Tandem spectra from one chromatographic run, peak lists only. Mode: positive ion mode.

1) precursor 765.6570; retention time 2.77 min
718.1356 : 100
763.1742 : 84
622.8020 : 79
305.0659 : 78
450.2448 : 76
253.0466 : 75
524.1434 : 75
210.1914 : 72
231.0301 : 72
614.2311 : 72
111.0757 : 70
309.0896 : 70
499.1973 : 70
604.2415 : 70
359.9785 : 67
416.1550 : 67
556.3196 : 67
628.6255 : 66
608.2049 : 63
333.4116 : 61
615.1487 : 61
166.0071 : 60
205.0879 : 60
299.0039 : 60
199.0885 : 58
302.1570 : 58
480.3633 : 58
208.0678 : 57
301.0753 : 57
414.0914 : 57
694.8083 : 57
138.0861 : 55
461.1312 : 54
588.1987 : 54
228.1388 : 52
549.1668 : 52

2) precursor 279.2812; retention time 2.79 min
206.0350 : 100
207.1045 : 100
211.0689 : 96
105.0428 : 89
235.0728 : 84
151.0375 : 82
199.0885 : 80
259.0802 : 80
261.9578 : 75
262.2316 : 73
277.1438 : 67
249.2782 : 65
153.0617 : 62
199.0688 : 62
261.1694 : 62
233.1976 : 60
237.0878 : 58
256.9037 : 58
277.1040 : 58
169.0408 : 56
193.0289 : 56
178.0520 : 55
258.0819 : 53
263.0894 : 53
225.0865 : 47
202.0728 : 45
239.0404 : 45
267.1099 : 44
273.2817 : 44
224.0906 : 25
249.1338 : 24
235.9158 : 18
199.1980 : 15

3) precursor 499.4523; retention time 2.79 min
181.0541 : 100
452.1679 : 90
177.1266 : 82
497.2823 : 80
134.0661 : 79
271.1019 : 75
118.0648 : 72
251.1132 : 72
420.1791 : 72
265.0683 : 70
267.0677 : 70
324.2218 : 70
343.0945 : 70
153.0223 : 69
98.9744 : 67
205.0793 : 66
381.0844 : 66
178.9984 : 64
440.2480 : 64
325.0859 : 62
329.1886 : 62
393.2013 : 62
497.1714 : 61
497.2379 : 61
315.0617 : 59
263.0894 : 57
127.9448 : 56
321.1194 : 54
147.0875 : 52
388.7986 : 52
151.0375 : 51
427.0346 : 49
386.9528 : 46
132.1104 : 44
272.0233 : 44
297.0596 : 44

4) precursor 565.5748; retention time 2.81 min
563.1344 : 100
512.6906 : 28
181.0473 : 26
328.0056 : 25
366.0976 : 25
239.0989 : 23
401.1521 : 22
415.0436 : 22
212.9147 : 21
323.1050 : 21
527.2640 : 21
399.1381 : 21
99.8513 : 20
333.1392 : 20
350.1740 : 20
299.9854 : 20
358.1725 : 19
219.0585 : 19
397.0815 : 19
477.7198 : 19
137.9973 : 18
222.0430 : 18
269.1268 : 18
425.0879 : 18
267.1750 : 17
534.5124 : 17
184.0949 : 17
314.1089 : 17
325.0895 : 17
562.2676 : 17
403.1552 : 16
500.1708 : 16
505.3059 : 16
271.0987 : 15
457.0852 : 15
172.0447 : 14

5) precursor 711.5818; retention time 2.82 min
569.6664 : 100
213.0716 : 96
708.3950 : 93
401.2677 : 87
506.0979 : 87
582.6862 : 87
219.1145 : 85
534.7286 : 83
129.1020 : 81
340.9933 : 81
709.2161 : 81
683.1139 : 80
623.2590 : 76
497.5487 : 74
385.0959 : 72
227.0282 : 70
630.1780 : 70
147.0706 : 69
397.1093 : 65
425.1208 : 65
575.2222 : 63
619.8560 : 63
249.1213 : 61
297.0768 : 61
476.1077 : 61
158.0022 : 59
315.0900 : 59
440.1229 : 59
478.1200 : 59
709.2532 : 59
353.2451 : 57
709.1790 : 57
525.9810 : 56
547.1729 : 56
621.0901 : 56
339.1366 : 50

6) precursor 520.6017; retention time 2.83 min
503.3025 : 100
219.1011 : 22
504.3133 : 19
133.0849 : 17
450.2238 : 12
430.1407 : 11
436.1786 : 11
461.1227 : 10
353.2077 : 10
430.4709 : 10
247.0278 : 9
174.0682 : 9
177.1117 : 9
221.1386 : 9
232.8696 : 9
463.5529 : 9
424.0384 : 9
307.1303 : 8
397.2402 : 8
435.2151 : 8
451.1109 : 8
131.0445 : 8
354.2261 : 8
175.0697 : 8
189.0990 : 8
346.0864 : 7
519.0726 : 7
116.0606 : 7
279.1483 : 7
288.9638 : 7
417.1623 : 7
498.4812 : 7
156.0573 : 7
441.2716 : 7
218.9790 : 7
266.1613 : 7

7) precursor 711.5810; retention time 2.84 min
697.1962 : 100
531.2833 : 97
456.9789 : 94
248.9548 : 91
537.6591 : 82
497.7618 : 80
385.1662 : 77
288.9942 : 75
190.0853 : 74
558.1891 : 74
295.1047 : 72
655.6912 : 72
434.1406 : 71
378.0685 : 69
226.1356 : 68
505.1092 : 68
307.0396 : 66
393.1896 : 63
692.2912 : 63
185.0329 : 60
338.0931 : 60
637.8135 : 60
220.0373 : 58
249.1087 : 57
429.9014 : 57
425.2111 : 55
687.2338 : 52
153.1233 : 51
539.2197 : 51
552.1693 : 51
291.0613 : 48
329.1454 : 48
549.1483 : 48
708.3685 : 43
533.6158 : 42
624.2828 : 42

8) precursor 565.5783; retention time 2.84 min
563.1736 : 100
337.0366 : 45
483.0973 : 45
473.1556 : 44
300.9753 : 43
219.1675 : 43
241.9658 : 40
361.1234 : 39
532.0817 : 38
307.1373 : 36
337.1900 : 35
252.9549 : 33
520.0880 : 33
562.7302 : 33
323.0443 : 32
502.9738 : 32
504.3537 : 32
564.0573 : 32
292.0840 : 32
563.7408 : 30
324.9138 : 29
135.0656 : 27
141.0668 : 27
472.0439 : 26
457.0768 : 25
543.2424 : 25
341.0668 : 24
562.3149 : 23
487.2083 : 22
503.3008 : 22
400.2241 : 19
210.2636 : 18
300.2922 : 18
483.4910 : 16
366.0671 : 15
401.1362 : 13

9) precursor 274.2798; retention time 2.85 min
193.9756 : 100
129.8514 : 74
231.0422 : 63
150.0634 : 60
244.0098 : 59
227.0197 : 56
263.0927 : 56
257.0952 : 49
247.7946 : 44
160.0573 : 43
259.1476 : 43
219.0232 : 41
221.1278 : 39
153.0132 : 38
261.9644 : 37
271.7314 : 35
181.0783 : 34
192.0819 : 34
237.0419 : 32
237.1430 : 32

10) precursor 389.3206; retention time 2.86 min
369.1839 : 100
192.0445 : 94
359.1260 : 87
147.9818 : 83
225.0389 : 80
241.1278 : 80
342.1113 : 78
109.0696 : 73
244.1404 : 73
197.0751 : 72
339.1844 : 70
266.1029 : 69
301.1135 : 69
387.2466 : 69
328.2112 : 66
333.0885 : 64
355.1176 : 64
162.0243 : 62
192.0710 : 61
307.1443 : 59
387.1722 : 58
343.8949 : 53
317.2129 : 52
329.0805 : 52
187.0685 : 50
230.0815 : 48
86.0748 : 42
351.2473 : 41
203.0641 : 27
239.0744 : 12
117.1349 : 8

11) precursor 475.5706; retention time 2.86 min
472.0743 : 100
237.2442 : 91
453.2224 : 78
165.0548 : 75
167.0317 : 67
181.0516 : 66
342.1849 : 66
388.1399 : 61
381.1002 : 58
241.1371 : 57
426.2253 : 57
473.1507 : 57
185.0709 : 55
394.0226 : 55
404.0868 : 55
427.2940 : 55
385.1117 : 54
433.1007 : 52
316.1471 : 51
197.8524 : 49
298.1514 : 48
263.0509 : 45
225.0867 : 43
435.8838 : 43
133.0796 : 42
327.1738 : 40
362.1761 : 40
430.1367 : 37
473.2596 : 37
89.1176 : 33
324.2220 : 28
140.8543 : 27
360.7341 : 18
437.5096 : 18
470.3336 : 16

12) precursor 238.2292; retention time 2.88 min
120.0794 : 100
192.1000 : 99
167.0882 : 39
158.9942 : 38
221.1042 : 37
213.0455 : 36
82.9870 : 35
178.0547 : 34
130.0647 : 34
166.1067 : 32
166.0874 : 31
161.9888 : 31
221.0275 : 30
156.9909 : 29
163.0694 : 29
227.9315 : 27
103.0538 : 26
196.9159 : 25
198.9538 : 25
220.0964 : 24
213.0861 : 23
151.0718 : 22
120.0492 : 21
219.0964 : 21
201.0502 : 20
210.1222 : 19
103.0680 : 18
196.0708 : 16
95.0686 : 13
130.1350 : 11

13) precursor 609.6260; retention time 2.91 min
450.9502 : 100
395.0817 : 98
510.2155 : 96
607.3415 : 95
607.5181 : 91
313.1503 : 89
582.5853 : 89
161.0531 : 87
552.5058 : 87
114.1030 : 84
380.7310 : 82
606.9934 : 82
607.2260 : 82
177.0498 : 80
367.1681 : 80
607.2679 : 78
225.0746 : 75
119.0440 : 73
273.0942 : 73
359.1333 : 73
385.1622 : 73
349.1432 : 71
305.1875 : 69
324.1144 : 69
390.9673 : 69
568.0433 : 69
351.1576 : 67
475.1182 : 67
265.1396 : 65
285.0266 : 65
433.1750 : 65
235.0944 : 64
560.8907 : 62
417.1053 : 60
266.1450 : 58
592.1771 : 58

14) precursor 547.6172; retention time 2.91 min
545.1968 : 100
133.0866 : 79
221.1353 : 69
434.0327 : 51
223.1473 : 50
544.5416 : 49
545.0850 : 49
369.1114 : 48
459.2914 : 48
327.2312 : 46
544.2584 : 46
109.0799 : 45
388.0966 : 45
545.8285 : 45
250.1492 : 44
327.2024 : 44
503.3174 : 44
338.2101 : 44
460.2701 : 44
492.9831 : 43
177.1094 : 40
365.0855 : 40
366.0061 : 39
132.0669 : 38
326.1235 : 38
321.1266 : 37
544.7319 : 37
265.1623 : 36
283.1384 : 36
238.9020 : 35
307.1581 : 33
421.2484 : 32
441.2799 : 32
353.2152 : 31
545.1500 : 31
407.1402 : 31

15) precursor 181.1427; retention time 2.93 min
141.9580 : 100
108.8930 : 77
110.0401 : 77
152.9657 : 73
153.0549 : 73
123.0069 : 70
101.9479 : 59
144.0173 : 59
158.0072 : 57
165.0267 : 57
163.9090 : 51
97.0264 : 46
139.9678 : 46
136.1128 : 41
164.9679 : 39
181.1452 : 22

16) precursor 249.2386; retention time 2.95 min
189.0886 : 100
199.0970 : 84
125.0935 : 74
134.0085 : 74
105.0693 : 70
193.1423 : 65
233.0791 : 64
199.0734 : 58
221.1189 : 58
216.1643 : 57
155.0487 : 56
117.0638 : 53
187.0766 : 53
219.1026 : 53
114.9528 : 52
229.0805 : 52
128.9845 : 51
144.0555 : 51
211.1647 : 51
232.1020 : 49
212.0794 : 45
200.8048 : 44
187.0548 : 43
231.0876 : 40
205.0708 : 38
112.9245 : 27
247.1372 : 23
117.8833 : 18

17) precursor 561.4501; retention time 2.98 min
559.1700 : 100
308.1562 : 61
141.0195 : 56
320.9873 : 56
556.6103 : 56
235.0913 : 52
306.1196 : 50
165.0528 : 48
130.0623 : 47
197.0777 : 47
323.1442 : 47
541.9859 : 47
468.0876 : 46
331.0323 : 42
296.1651 : 41
269.0385 : 40
260.0161 : 39
307.8907 : 39
267.0480 : 38
547.3308 : 36
193.0509 : 33
231.0965 : 32
393.2248 : 32
232.1079 : 31
449.0505 : 31
469.1300 : 31
542.3241 : 30
453.2388 : 29
499.1830 : 28
393.1064 : 27
118.9333 : 26
207.1245 : 26
279.1846 : 25
276.3228 : 18
354.7573 : 6

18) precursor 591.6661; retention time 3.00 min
221.1361 : 100
177.1105 : 48
309.1845 : 46
547.3371 : 45
133.0834 : 42
441.2631 : 41
371.8842 : 33
546.2656 : 31
183.0354 : 28
533.5328 : 27
264.0650 : 27
562.3430 : 27
270.0938 : 26
307.1476 : 26
542.9964 : 26
295.0636 : 24
569.0870 : 24
573.3406 : 24
353.2162 : 24
131.0718 : 23
236.9408 : 23
145.0291 : 22
192.9819 : 22
349.1507 : 22
222.1379 : 22
266.1644 : 22
296.8093 : 21
397.2401 : 21
409.2145 : 21
268.1841 : 21
423.2028 : 21
425.0878 : 21
565.3811 : 21
202.1294 : 20
586.3615 : 20
252.1674 : 19

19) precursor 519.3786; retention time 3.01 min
448.9959 : 100
277.1802 : 95
498.1746 : 89
387.1015 : 84
444.0471 : 83
376.0670 : 81
412.1218 : 81
516.1948 : 81
203.0300 : 79
429.1755 : 79
135.0401 : 78
490.4945 : 75
320.0898 : 73
409.0053 : 71
260.1671 : 70
447.6646 : 68
137.0592 : 65
499.1965 : 65
352.1165 : 64
245.0832 : 60
293.8447 : 60
267.0416 : 57
517.1690 : 57
207.0874 : 56
343.0945 : 56
261.0151 : 51
470.1737 : 49
501.0878 : 49
151.0326 : 48
239.1542 : 48
267.1555 : 48
360.1521 : 48
417.1459 : 46
240.9979 : 44
357.1375 : 44
159.9137 : 43

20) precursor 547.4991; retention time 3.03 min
545.1956 : 100
250.1494 : 81
435.4518 : 76
459.0870 : 76
319.1117 : 75
282.0916 : 69
544.6951 : 69
488.3774 : 68
198.1268 : 67
251.1196 : 67
442.2127 : 67
181.0810 : 65
295.1356 : 62
299.1417 : 62
421.0159 : 62
132.0761 : 61
268.1485 : 58
443.2091 : 58
514.3817 : 57
545.7870 : 57
151.0351 : 56
291.0919 : 56
328.1535 : 56
511.6865 : 54
184.0653 : 53
380.9254 : 53
508.4105 : 53
224.9404 : 51
283.1118 : 51
462.4441 : 51
267.1589 : 50
337.3911 : 49
305.1564 : 47
454.1802 : 47
167.0677 : 46
175.0750 : 46

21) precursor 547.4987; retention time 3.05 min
506.9621 : 100
508.9757 : 98
490.0363 : 96
282.0981 : 89
472.9088 : 87
506.0933 : 87
267.0611 : 82
239.0711 : 80
406.2414 : 80
152.1792 : 78
196.0345 : 78
325.1935 : 78
476.1683 : 78
334.9575 : 76
307.1476 : 75
422.1187 : 75
353.0730 : 71
469.1560 : 71
475.7212 : 71
510.1694 : 71
285.1321 : 69
406.1612 : 67
131.8383 : 62
494.9555 : 62
353.3422 : 60
311.1219 : 58
542.2502 : 56
317.0107 : 55
361.1951 : 53
287.1333 : 51
288.1322 : 51
371.1440 : 47
545.1174 : 47
411.0238 : 44
514.4310 : 40
527.2548 : 40

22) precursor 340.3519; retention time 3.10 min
204.0321 : 100
288.2067 : 90
297.1078 : 86
133.0773 : 84
325.3875 : 83
337.6652 : 79
265.1365 : 76
295.1663 : 76
170.8697 : 75
319.0886 : 73
161.0582 : 71
285.1342 : 71
181.0435 : 70
325.0973 : 70
285.1644 : 68
191.0300 : 67
231.0846 : 67
290.7423 : 67
158.9591 : 62
144.0723 : 60
329.1816 : 59
111.0485 : 57
187.0603 : 57
303.1298 : 56
338.1078 : 54
281.1399 : 52
337.1535 : 51
129.1043 : 48
336.1678 : 48
300.0302 : 43
264.9195 : 38
331.1701 : 38

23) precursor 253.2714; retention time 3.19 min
206.0836 : 100
219.0998 : 75
208.0826 : 62
133.0796 : 56
234.1545 : 50
251.1209 : 50
202.0559 : 48
185.0790 : 45
97.9478 : 44
150.0951 : 43
231.0695 : 42
234.0401 : 42
213.0716 : 41
236.1727 : 41
181.0890 : 40
227.0492 : 40
134.9939 : 38
179.1396 : 38
193.1617 : 32
146.1046 : 31
195.0968 : 29
237.7502 : 9

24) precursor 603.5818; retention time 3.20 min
255.0860 : 100
566.2854 : 75
233.0761 : 71
181.0435 : 68
109.0779 : 67
281.0164 : 67
433.1089 : 67
415.1620 : 64
312.1653 : 61
433.2000 : 61
221.0184 : 60
224.0609 : 60
561.1265 : 60
225.1165 : 59
227.0882 : 59
434.6757 : 57
277.0777 : 56
477.1286 : 56
336.9234 : 55
223.0612 : 53
270.0383 : 53
396.1940 : 53
487.3313 : 53
601.3349 : 53
341.1918 : 51
259.1956 : 49
368.2137 : 49
416.1673 : 49
477.0591 : 49
557.2682 : 49
294.1109 : 48
321.1124 : 48
513.1277 : 48
230.0754 : 45
355.1513 : 45
305.1389 : 44

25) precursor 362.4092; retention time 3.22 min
133.0850 : 100
265.1627 : 99
221.1388 : 77
177.1130 : 65
283.1722 : 61
340.2115 : 46
328.0853 : 43
341.1149 : 42
168.1110 : 38
263.1447 : 38
342.2146 : 38
228.9783 : 36
161.0583 : 35
167.1398 : 35
243.1505 : 35
359.1262 : 35
143.0639 : 34
222.1373 : 33
329.1241 : 33
272.1156 : 32
134.0893 : 32
292.9283 : 32
324.2079 : 32
360.2446 : 32
155.0933 : 31
280.1002 : 30
174.0656 : 29
193.1011 : 29
327.2126 : 29
330.0922 : 29
175.0962 : 29
261.1698 : 29
187.0415 : 28
326.2138 : 28
187.0850 : 27
199.1215 : 27

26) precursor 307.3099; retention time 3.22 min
305.1566 : 100
305.1338 : 76
291.0966 : 72
155.0698 : 56
183.1137 : 52
289.1420 : 51
208.9415 : 47
245.9908 : 45
163.0340 : 44
107.0448 : 43
208.0451 : 40
171.1326 : 38
249.1058 : 36
253.1925 : 35
129.0140 : 33
304.8890 : 32
108.0559 : 31
305.0523 : 31
284.3420 : 23
159.0746 : 22
213.9120 : 5

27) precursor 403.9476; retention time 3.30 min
395.2200 : 100
401.1172 : 37
210.1164 : 26
401.1909 : 24
199.1166 : 23
391.1798 : 23
313.1714 : 22
395.7266 : 22
278.2015 : 21
289.0889 : 21
384.2295 : 21
345.0913 : 21
393.7500 : 21
358.1936 : 20
173.0601 : 20
396.2097 : 20
285.9646 : 19
327.0117 : 19
151.0375 : 19
221.1307 : 18
271.0921 : 18
155.0374 : 17
212.1345 : 17
355.2374 : 17
326.1229 : 17
123.1185 : 17
320.6774 : 16
358.1084 : 16
365.1501 : 16
385.3692 : 16
377.1598 : 16
384.7328 : 15
146.0926 : 15
149.0098 : 15
307.1302 : 15
344.0608 : 15

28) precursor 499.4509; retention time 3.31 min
171.2080 : 100
400.2403 : 87
380.6537 : 84
356.1946 : 83
411.0041 : 83
321.0199 : 81
463.2319 : 78
251.0945 : 73
379.1257 : 73
139.0371 : 71
271.0923 : 67
497.1773 : 67
497.2517 : 67
497.3005 : 67
250.0897 : 65
379.9475 : 65
466.2862 : 64
385.1703 : 62
390.2166 : 62
497.3411 : 62
311.2485 : 60
270.9711 : 59
276.8195 : 59
424.9980 : 59
225.0509 : 57
223.0673 : 56
340.3581 : 56
313.1013 : 52
370.1560 : 52
327.0408 : 51
478.2726 : 51
479.8492 : 46
285.0805 : 40
496.3070 : 40
339.0818 : 35
429.0481 : 32

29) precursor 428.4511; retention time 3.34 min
425.7505 : 100
418.2443 : 35
417.2406 : 31
364.2118 : 23
367.3133 : 20
278.1486 : 19
217.0782 : 18
417.7520 : 18
294.9886 : 18
426.2062 : 17
210.1132 : 17
320.9343 : 16
133.0842 : 16
158.0948 : 16
383.1930 : 16
201.0193 : 16
417.1219 : 16
276.1478 : 15
209.1600 : 15
249.0366 : 15
413.2459 : 15
239.0806 : 14
153.0544 : 14
232.1233 : 14
304.0694 : 13
163.0749 : 12

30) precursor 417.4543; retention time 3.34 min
276.1544 : 100
181.0479 : 64
415.2465 : 62
130.0193 : 59
396.3327 : 55
406.7495 : 53
157.0982 : 49
310.1017 : 49
406.2426 : 49
177.1108 : 48
207.1076 : 47
210.1141 : 45
243.1155 : 45
354.0311 : 45
393.7265 : 45
254.1428 : 43
414.7620 : 43
251.1575 : 42
336.0876 : 41
371.1405 : 41
383.2085 : 40
407.2481 : 40
407.7350 : 40
123.0457 : 39
188.1110 : 38
275.1568 : 38
291.6932 : 38
154.0777 : 37
233.0793 : 37
262.0772 : 37
399.2377 : 37
232.1286 : 37
293.1325 : 37
301.1515 : 37
384.0348 : 37
132.1150 : 36

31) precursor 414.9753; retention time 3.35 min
406.2410 : 100
413.2702 : 48
371.1252 : 47
326.8752 : 46
339.2394 : 46
406.7455 : 46
188.1042 : 45
143.0019 : 43
276.1577 : 43
395.2164 : 43
210.1108 : 42
410.7943 : 42
387.1253 : 40
192.1068 : 39
340.1599 : 38
167.0739 : 37
173.0563 : 36
359.0846 : 36
372.1263 : 36
337.1719 : 35
378.2467 : 35
150.0611 : 35
233.0751 : 35
404.7311 : 35
274.1740 : 34
319.0691 : 32
379.0249 : 32
147.1021 : 31
377.2644 : 31
396.1783 : 31
283.0851 : 31
398.2086 : 31
233.1491 : 30
295.0844 : 30
185.0818 : 29
191.1813 : 29

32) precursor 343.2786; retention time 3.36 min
181.0508 : 100
105.0265 : 33
177.0550 : 33
157.0157 : 29
232.0564 : 28
107.0467 : 27
209.1081 : 25
211.0605 : 25
225.1581 : 25
134.9961 : 25
239.1203 : 25
114.0543 : 24
158.9013 : 24
261.1887 : 24
145.0482 : 24
208.0046 : 23
226.9471 : 22
267.1587 : 22
199.0548 : 22
210.0010 : 22
262.1253 : 21
332.2426 : 21
273.0580 : 20
260.9700 : 19
325.1576 : 19
327.1880 : 18
286.1126 : 18
295.2003 : 16
183.0515 : 15
231.0966 : 13
205.0536 : 13
325.0679 : 12
238.2749 : 7
243.9661 : 5
287.0625 : 3

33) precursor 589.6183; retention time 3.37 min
587.3256 : 100
586.8326 : 46
371.2168 : 36
114.0564 : 31
430.2767 : 28
578.8222 : 28
235.1707 : 28
586.3517 : 27
578.3269 : 27
587.8431 : 27
542.7321 : 26
578.3630 : 26
451.0473 : 26
475.2786 : 26
303.0915 : 25
328.0884 : 25
349.1692 : 25
586.3141 : 25
224.2037 : 25
529.7386 : 25
579.3478 : 25
358.9975 : 24
377.1751 : 24
383.1614 : 24
563.8161 : 24
129.0522 : 23
411.1690 : 23
443.0706 : 23
515.1578 : 23
283.1718 : 22
269.1756 : 22
432.1940 : 22
513.3033 : 22
587.1808 : 22
393.1539 : 21
213.0831 : 21

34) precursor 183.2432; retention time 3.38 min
156.1362 : 100
165.0675 : 12
105.1121 : 12
154.0652 : 11
157.1389 : 11
143.8954 : 10
109.1007 : 10
100.9878 : 10
124.1472 : 10
163.0795 : 10
177.9086 : 9
104.0906 : 9
141.9559 : 9
147.8655 : 9
167.1061 : 9
144.9572 : 9
153.0542 : 9
118.0366 : 8
139.9582 : 8
97.9714 : 8
155.0373 : 6
181.1156 : 6
98.9962 : 5
153.9417 : 3
111.8887 : 3
126.0813 : 3
108.0371 : 3

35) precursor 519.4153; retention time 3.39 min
409.1339 : 100
500.2328 : 77
279.1581 : 73
232.9909 : 70
499.2408 : 70
181.0487 : 69
191.1453 : 69
224.0786 : 69
361.2328 : 66
379.1330 : 66
235.7507 : 62
314.9839 : 62
341.9822 : 62
496.2931 : 62
207.0730 : 61
390.2711 : 61
474.1687 : 61
489.2348 : 61
309.1770 : 59
476.3065 : 59
517.2689 : 59
275.0933 : 58
290.1724 : 58
169.1003 : 56
427.0962 : 56
356.9682 : 55
457.2466 : 55
237.1184 : 53
332.2135 : 53
389.1595 : 53
457.1836 : 53
94.9968 : 52
467.2614 : 50
501.3282 : 50
517.8393 : 50
461.2207 : 48

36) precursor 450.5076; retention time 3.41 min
221.1368 : 100
199.1247 : 85
133.0859 : 64
356.1872 : 55
309.1984 : 54
447.7787 : 53
175.0883 : 52
387.2429 : 45
232.1325 : 43
265.1623 : 41
387.9911 : 41
435.2029 : 40
434.2777 : 40
124.0875 : 39
155.0979 : 39
243.1478 : 37
428.7597 : 37
117.0660 : 36
263.3060 : 35
395.2680 : 35
415.2791 : 35
416.1472 : 35
177.1082 : 34
447.7450 : 33
205.0966 : 32
212.1346 : 32
241.1650 : 32
439.2554 : 32
417.2236 : 32
443.7583 : 32
123.0811 : 31
369.2111 : 31
244.1592 : 30
267.9825 : 30
331.6956 : 30
266.0998 : 29

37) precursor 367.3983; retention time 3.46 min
365.1897 : 100
259.0869 : 91
276.1115 : 91
337.1391 : 89
251.1411 : 86
266.7721 : 78
195.1025 : 77
179.1477 : 75
274.9424 : 75
353.1332 : 75
81.9121 : 74
221.1102 : 74
325.0970 : 74
365.1655 : 74
130.9991 : 69
315.3270 : 69
219.9460 : 68
349.1021 : 68
198.8221 : 63
309.1662 : 63
141.0859 : 62
150.0977 : 62
365.2166 : 62
223.1535 : 60
233.1127 : 60
324.2258 : 57
327.1092 : 57
222.1203 : 55
329.0843 : 55
349.3556 : 55
226.1179 : 52
304.9410 : 52
142.0494 : 51
316.2038 : 51
207.0647 : 49
251.0630 : 49

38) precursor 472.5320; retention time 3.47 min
199.1203 : 100
243.1489 : 82
265.1607 : 79
470.2735 : 76
287.1719 : 71
102.0666 : 65
188.1042 : 56
411.1394 : 56
409.6700 : 55
233.1279 : 54
177.1135 : 50
179.0652 : 49
401.1222 : 47
369.1538 : 46
225.0928 : 46
428.1666 : 46
323.3164 : 45
375.7279 : 45
277.0712 : 43
401.2681 : 43
133.0821 : 42
134.9847 : 41
359.0244 : 41
303.0815 : 40
444.8992 : 40
462.1534 : 40
191.0686 : 39
434.8129 : 39
437.2310 : 39
453.2777 : 39
469.7860 : 39
298.1653 : 38
307.1933 : 38
423.3056 : 38
470.2195 : 38
413.1570 : 38

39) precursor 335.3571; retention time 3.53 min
276.0585 : 100
252.0316 : 94
181.0488 : 86
333.1388 : 82
246.0624 : 72
333.1495 : 72
333.1642 : 70
333.1947 : 66
333.1790 : 62
258.1492 : 60
281.1537 : 58
330.0847 : 48
110.1424 : 10

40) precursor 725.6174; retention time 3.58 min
380.8827 : 100
723.1892 : 97
247.1186 : 88
723.9600 : 87
316.6886 : 85
102.0323 : 79
722.3750 : 76
337.0440 : 73
255.0797 : 72
230.1416 : 70
371.2516 : 70
471.2878 : 69
239.1390 : 67
333.2011 : 64
265.0944 : 63
718.3760 : 61
303.0605 : 60
641.3312 : 60
695.2592 : 60
409.1706 : 58
465.2082 : 58
616.8281 : 58
626.6318 : 58
646.3751 : 58
722.9003 : 58
223.0553 : 54
367.1988 : 54
631.5877 : 54
226.0593 : 52
268.1811 : 52
592.2307 : 52
100.8879 : 49
205.0424 : 49
241.0413 : 49
379.1372 : 49
383.2007 : 49

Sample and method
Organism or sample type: Homo sapiens
Instrument: maXis
Clinical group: healthy
Extract: ethanol-water (1:1)
Method: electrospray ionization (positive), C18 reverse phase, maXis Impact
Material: skin swab
Data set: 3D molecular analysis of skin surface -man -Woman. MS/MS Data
